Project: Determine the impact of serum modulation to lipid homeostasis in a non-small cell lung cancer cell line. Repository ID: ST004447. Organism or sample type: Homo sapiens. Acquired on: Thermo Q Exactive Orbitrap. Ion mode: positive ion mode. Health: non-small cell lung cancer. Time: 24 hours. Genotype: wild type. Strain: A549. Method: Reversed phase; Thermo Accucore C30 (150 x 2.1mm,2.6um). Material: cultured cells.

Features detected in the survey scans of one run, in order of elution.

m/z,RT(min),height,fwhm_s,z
896.711,20.93,2.8e5,15,1
857.722,20.93,1.7e5,15,1
921.712,20.93,1.4e5,13,-
652.642,20.94,3.0e5,6,1
670.611,20.94,2.2e5,6,1
648.628,20.95,6.3e5,6,1
840.694,20.95,3.6e5,16,-
841.694,20.95,3.3e5,9,1
895.641,20.95,1.8e5,12,1
634.630,20.95,1.5e5,6,-
674.624,20.95,1.4e5,5,-
989.282,20.96,2.8e5,5,2
845.708,20.96,2.6e5,10,1
630.618,20.96,2.5e5,6,1
922.660,20.96,1.3e5,13,-
880.728,20.96,1.2e5,13,-
660.668,20.96,1.2e5,5,-
654.648,20.97,1.7e5,5,1
802.634,20.98,2.8e5,16,1
850.698,20.98,2.4e5,16,-
906.672,20.98,1.1e5,24,-
778.801,20.99,2.1e5,9,1
637.624,21.00,1.1e5,5,-
768.671,21.01,3.5e5,9,1
900.723,21.01,1.9e5,16,-
534.544,21.02,1.5e5,23,-
624.629,21.02,1.3e5,6,-
822.674,21.03,3.5e5,20,1
657.586,21.03,2.7e5,8,-
526.501,21.05,1.7e5,133,-
533.540,21.07,4.0e5,26,-
510.478,21.07,1.4e5,121,-
1026.292,21.08,1.9e5,5,2
898.712,21.09,1.3e5,11,-
748.790,21.10,2.7e5,8,1
690.627,21.10,1.1e5,4,-
666.640,21.12,4.2e5,5,1
670.653,21.12,2.4e5,6,1
674.666,21.12,1.7e5,6,1
676.673,21.13,1.6e5,5,1
688.621,21.13,1.5e5,6,1
556.530,21.14,6.8e5,6,1
636.628,21.14,3.4e5,6,1
621.628,21.14,1.8e5,6,1
561.486,21.14,1.8e5,7,1
658.611,21.14,1.5e5,5,-
283.263,21.15,1.7e5,6,-
638.636,21.15,1.4e5,6,-
618.618,21.16,1.4e5,7,1
817.654,21.18,2.3e5,8,1
1142.367,21.18,1.7e5,6,1
812.698,21.19,4.8e5,6,1
536.577,21.20,1.1e6,5,1
517.509,21.23,1.5e5,23,-
1063.802,21.24,3.4e5,6,2
1063.302,21.24,1.6e5,5,-
856.723,21.24,1.4e5,6,-
634.650,21.26,1.2e5,5,-
607.566,21.28,5.1e5,6,1
689.568,21.28,1.3e5,8,-
684.613,21.29,7.1e5,10,1
647.558,21.29,5.3e5,7,1
341.305,21.29,2.9e5,8,-
645.613,21.30,1.1e5,6,1
671.628,21.32,1.4e5,6,1
676.660,21.33,1.3e5,7,1
586.577,21.34,1.5e5,7,-
608.635,21.36,1.1e5,6,-
829.716,21.37,4.9e5,16,1
1217.387,21.37,1.4e5,6,1
1216.385,21.37,1.2e5,6,-
1100.311,21.38,1.8e5,6,2
546.528,21.39,1.4e5,191,-
551.483,21.39,1.1e5,146,-
830.664,21.42,3.9e5,8,1
833.673,21.43,2.3e5,8,1
636.646,21.44,4.7e5,5,1
638.653,21.44,3.7e5,5,1
666.698,21.44,3.6e5,6,1
642.667,21.44,3.4e5,5,1
680.653,21.44,3.0e5,6,1
605.598,21.44,2.3e5,17,-
688.680,21.44,1.4e5,6,-
658.671,21.45,9.5e5,5,1
662.685,21.45,9.2e5,5,1
632.634,21.45,8.7e5,5,1
672.626,21.45,7.5e5,5,1
676.640,21.45,5.0e5,5,1
640.660,21.45,3.4e5,5,1
684.666,21.45,3.0e5,5,1
668.705,21.45,2.2e5,6,1
646.680,21.45,1.9e5,5,1
672.718,21.45,1.1e5,6,-
820.847,21.46,1.4e5,12,1
1137.319,21.49,1.4e5,5,2
737.572,21.51,2.0e5,8,1
732.616,21.53,9.1e5,6,1
1141.317,21.53,1.5e5,6,-
744.653,21.55,9.5e5,6,1
737.551,21.55,4.5e5,6,1
702.593,21.55,3.1e5,6,1
716.622,21.55,2.9e5,5,1
800.715,21.55,1.4e5,6,-
1292.403,21.56,1.8e5,5,-
554.550,21.56,1.2e5,10,-
591.564,21.57,1.1e5,95,-
1290.403,21.58,1.2e5,5,1
796.702,21.61,4.4e5,8,1
554.533,21.61,1.8e5,146,-
903.742,21.62,3.2e5,19,-
900.732,21.62,2.0e5,20,-
1174.328,21.62,1.7e5,5,2
906.753,21.62,1.1e5,30,-
790.837,21.65,2.2e5,8,1
905.748,21.65,1.9e5,18,-
901.736,21.66,3.6e5,22,1
898.725,21.66,3.2e5,19,-
531.525,21.66,1.6e5,22,1
652.661,21.66,1.5e5,7,1
537.506,21.70,3.3e5,90,-
904.745,21.70,1.7e5,20,-
843.731,21.71,4.2e5,18,1
505.496,21.71,1.4e5,20,-
419.315,21.72,1.1e5,185,-
899.729,21.73,2.1e5,20,-
1211.338,21.74,1.1e5,5,2
845.738,21.75,1.5e5,14,-
664.659,21.76,1.4e5,6,1
880.737,21.77,1.2e5,28,-
872.710,21.80,2.8e5,28,1
830.699,21.80,2.0e5,26,-
538.509,21.80,1.3e5,83,-
885.753,21.80,1.1e5,22,-
877.727,21.81,3.1e5,27,1
725.675,21.81,1.3e5,7,1
311.294,21.82,1.9e5,8,-
283.263,21.83,1.6e5,8,-
881.740,21.83,1.5e5,22,-
371.162,21.83,1.2e5,151,-
589.516,21.84,3.2e5,7,1
874.717,21.84,1.5e5,29,-
876.723,21.85,2.3e5,28,-
831.702,21.85,1.1e5,23,-
1248.346,21.87,1.1e5,4,2
875.720,21.88,3.7e5,25,-
1251.347,21.88,3.3e5,5,1
561.573,21.88,2.3e5,27,1
1250.847,21.89,4.5e5,5,1
879.733,21.89,2.5e5,23,-
974.719,21.89,1.3e5,8,-
925.735,21.89,1.2e5,16,1
969.764,21.90,9.9e5,7,1
712.644,21.90,7.5e5,8,1
943.748,21.90,3.5e5,5,1
949.768,21.90,1.6e5,5,1
967.757,21.90,1.6e5,8,1
947.762,21.90,1.5e5,6,1
717.600,21.90,1.1e5,11,-
966.754,21.93,2.4e5,8,-
269.190,21.95,1.3e5,206,-
902.800,21.96,1.2e5,5,-
1288.855,21.97,2.3e5,5,-
887.689,21.97,2.2e5,5,1
636.665,21.97,1.9e5,6,1
898.785,21.97,1.4e5,6,1
903.802,21.97,1.2e5,5,1
862.894,21.97,1.1e5,13,1
901.796,21.99,1.2e5,5,-
995.779,22.00,3.9e5,6,1
1289.354,22.00,2.0e5,6,-
842.724,22.01,2.5e5,4,-
858.694,22.02,1.2e5,8,-
600.557,22.03,1.3e5,8,-
574.558,22.06,1.4e5,156,-
678.675,22.08,1.3e5,6,1
945.764,22.12,5.7e5,7,1
1323.367,22.12,3.4e5,6,2
919.748,22.12,1.6e5,9,-
949.777,22.12,1.5e5,7,1
942.754,22.13,1.7e5,8,1
1322.867,22.14,1.9e5,6,-
630.331,22.14,1.6e5,97,-
545.540,22.14,1.1e5,21,-
971.780,22.15,9.5e5,14,1
730.685,22.15,2.5e5,6,-
968.769,22.15,2.4e5,15,-
976.735,22.15,1.2e5,12,1
522.560,22.15,1.1e5,6,-
756.701,22.16,5.9e5,5,-
486.456,22.16,5.0e5,6,1
778.636,22.16,4.5e5,6,1
752.620,22.16,2.4e5,6,1
512.472,22.17,8.7e5,6,1
785.738,22.17,5.5e5,6,1
500.472,22.17,4.9e5,6,1
983.779,22.17,1.7e5,6,1
832.884,22.17,1.7e5,8,-
847.729,22.17,1.1e5,5,-
869.732,22.18,6.3e5,8,1
873.746,22.18,2.6e5,9,1
